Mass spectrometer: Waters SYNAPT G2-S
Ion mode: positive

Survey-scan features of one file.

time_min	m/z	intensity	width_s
8.18	219.097	5.0e2	9
8.18	273.155	4.7e2	18
8.18	279.093	4.4e2	34
8.18	208.028	4.1e2	9
8.18	379.114	4.1e2	8
8.20	252.072	2.2e3	4
8.20	329.047	1.7e3	6
8.20	348.070	1.6e3	5
8.20	306.111	1.0e3	8
8.20	129.019	5.3e2	5
8.22	315.130	1.6e3	4
8.22	232.117	1.0e3	5
8.22	329.144	1.0e3	4
8.22	584.264	6.2e2	9
8.22	474.167	5.1e2	9
8.22	625.292	4.8e2	18
8.22	546.210	4.7e2	15
8.22	247.042	4.4e2	4
8.22	483.244	4.2e2	7
8.22	210.077	4.2e2	17
8.25	227.065	6.9e2	7
8.25	336.164	5.6e2	8
8.25	187.072	4.7e2	5
8.27	212.055	1.8e3	5
8.27	453.234	1.5e3	4
8.27	338.144	1.1e3	9
8.27	384.092	7.5e2	11
8.27	245.149	6.4e2	21
8.27	101.009	4.8e2	14
8.28	178.950	1.1e3	7
8.28	279.133	8.1e2	9
8.28	472.191	6.7e2	8
8.28	289.150	6.1e2	21
8.28	125.026	6.1e2	16
8.28	126.022	5.6e2	17
8.30	343.123	1.3e3	16
8.30	226.071	1.2e3	4
8.30	334.338	7.5e2	43
8.30	241.946	7.4e2	12
8.30	143.031	6.2e2	20
